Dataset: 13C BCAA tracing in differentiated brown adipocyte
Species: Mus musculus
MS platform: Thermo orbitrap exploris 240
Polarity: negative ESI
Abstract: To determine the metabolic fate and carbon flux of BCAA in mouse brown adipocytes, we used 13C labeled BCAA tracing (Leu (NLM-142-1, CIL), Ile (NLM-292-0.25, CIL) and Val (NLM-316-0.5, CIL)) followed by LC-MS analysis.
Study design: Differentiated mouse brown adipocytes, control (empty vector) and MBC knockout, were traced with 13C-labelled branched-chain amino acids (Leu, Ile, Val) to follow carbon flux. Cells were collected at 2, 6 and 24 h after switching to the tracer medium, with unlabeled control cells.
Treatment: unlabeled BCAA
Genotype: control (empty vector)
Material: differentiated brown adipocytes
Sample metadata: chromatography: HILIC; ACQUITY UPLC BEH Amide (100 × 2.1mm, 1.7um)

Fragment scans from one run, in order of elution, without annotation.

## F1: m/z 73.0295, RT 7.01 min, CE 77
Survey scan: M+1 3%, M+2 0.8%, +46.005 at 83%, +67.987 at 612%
mz,intensity
44.9982,3
73.0295,100

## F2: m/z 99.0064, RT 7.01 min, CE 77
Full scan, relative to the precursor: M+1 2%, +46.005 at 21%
mz,intensity
55.0190,6
59.0139,100
99.0090,8

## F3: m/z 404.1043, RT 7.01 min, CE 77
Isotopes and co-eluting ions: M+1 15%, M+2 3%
mz,intensity
61.9884,100

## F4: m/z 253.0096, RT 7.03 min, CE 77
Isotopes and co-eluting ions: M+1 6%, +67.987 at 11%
mz,intensity
57.9757,5
61.9883,3
72.9217,3
78.9189,6
78.9591,100
103.9410,3
106.8979,3
124.0077,6
131.1451,3
171.0064,49

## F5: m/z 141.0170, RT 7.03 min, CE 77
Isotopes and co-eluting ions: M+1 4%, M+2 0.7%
mz,intensity
59.0139,100

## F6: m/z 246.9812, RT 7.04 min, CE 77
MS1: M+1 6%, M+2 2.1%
mz,intensity
59.0138,100
141.0170,40
164.9788,2

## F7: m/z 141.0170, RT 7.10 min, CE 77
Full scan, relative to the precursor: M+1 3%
mz,intensity
59.0139,100

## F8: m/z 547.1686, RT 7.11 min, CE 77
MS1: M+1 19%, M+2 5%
mz,intensity
187.0419,11
205.0524,10
366.1080,2
367.1049,100

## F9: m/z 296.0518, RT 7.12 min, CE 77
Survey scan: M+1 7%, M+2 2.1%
mz,intensity
78.9591,99
140.0119,52
152.9960,13
214.0487,100

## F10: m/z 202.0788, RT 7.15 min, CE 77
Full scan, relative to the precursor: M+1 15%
mz,intensity
59.0139,69
74.0071,47
78.9592,100
115.9209,33
116.9209,85
116.9259,33
128.0352,41
146.0469,41

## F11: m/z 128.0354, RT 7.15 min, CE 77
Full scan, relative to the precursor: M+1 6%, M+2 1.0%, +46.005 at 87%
mz,intensity
82.0298,3
128.0354,100

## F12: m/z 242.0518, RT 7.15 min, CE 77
mz,intensity
61.9884,100
63.9383,55
78.9591,61
101.0272,54
116.0054,45
165.9402,53
174.1822,50

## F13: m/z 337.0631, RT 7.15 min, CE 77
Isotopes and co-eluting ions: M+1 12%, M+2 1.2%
mz,intensity
102.0561,25
128.0354,27
146.0459,100
168.0278,9

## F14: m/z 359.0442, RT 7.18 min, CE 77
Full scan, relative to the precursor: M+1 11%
mz,intensity
61.0381,3
79.9655,3
80.0044,3
100.0406,7
140.0326,4
168.0278,100
191.7783,4
277.1247,3
294.8894,3
359.0444,66

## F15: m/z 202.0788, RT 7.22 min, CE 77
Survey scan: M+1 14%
mz,intensity
46.7413,94
54.2864,77
56.1801,78
59.0139,100
74.3871,81
82.9903,72
127.7541,74
144.0430,73
152.3417,80
199.3181,72

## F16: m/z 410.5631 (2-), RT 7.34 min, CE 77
mz,intensity
96.9698,18
134.0472,100
141.0168,32
158.9254,24
211.0018,12
246.9812,40
328.0590,12
339.0789,13
350.0401,14
475.0729,13

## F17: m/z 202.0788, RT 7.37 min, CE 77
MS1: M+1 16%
mz,intensity
59.0139,100
61.9883,43
96.9453,25
106.9523,27

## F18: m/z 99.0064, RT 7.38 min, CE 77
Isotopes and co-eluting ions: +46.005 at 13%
mz,intensity
55.0191,4
59.0139,100
99.0091,4

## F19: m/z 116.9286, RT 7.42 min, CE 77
mz,intensity
59.0139,19
71.0139,2
73.0295,14
99.9258,32
116.9287,100

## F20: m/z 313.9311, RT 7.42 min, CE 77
mz,intensity
61.9884,100
78.9592,4
197.9578,10
198.9543,4

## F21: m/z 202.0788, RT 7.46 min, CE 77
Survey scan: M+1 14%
mz,intensity
59.0138,100
78.9591,28
78.9949,21
160.8924,27
185.0569,25

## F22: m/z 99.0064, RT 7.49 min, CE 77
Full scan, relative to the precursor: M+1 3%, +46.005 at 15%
mz,intensity
44.0628,3
45.9515,3
59.0139,100
78.0305,2
99.0091,5

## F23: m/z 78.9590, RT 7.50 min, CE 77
mz,intensity
62.9641,2
78.9590,100

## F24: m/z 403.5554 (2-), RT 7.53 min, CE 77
mz,intensity
96.9698,12
134.0472,100
158.9255,23
239.8766,10
272.9577,15
339.0784,14
381.0897,19
399.1002,9
408.0108,11
461.0570,14

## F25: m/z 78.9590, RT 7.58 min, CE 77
mz,intensity
62.9641,3
78.9591,100

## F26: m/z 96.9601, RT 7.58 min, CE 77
mz,intensity
40.0148,1
59.9623,1
72.8772,1
76.9702,1
78.9591,3
79.9574,23
89.8906,1
96.9601,100

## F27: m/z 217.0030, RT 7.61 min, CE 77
mz,intensity
59.0139,16
79.9574,23
96.9601,100
174.9925,4
217.0032,2

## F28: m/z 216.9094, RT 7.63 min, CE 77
mz,intensity
59.0139,3
79.9574,21
96.9601,100

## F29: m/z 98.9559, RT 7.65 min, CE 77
mz,intensity
59.0139,2
79.9574,1
81.9532,21
98.9560,100

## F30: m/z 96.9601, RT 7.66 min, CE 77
mz,intensity
79.9574,21
96.9602,100
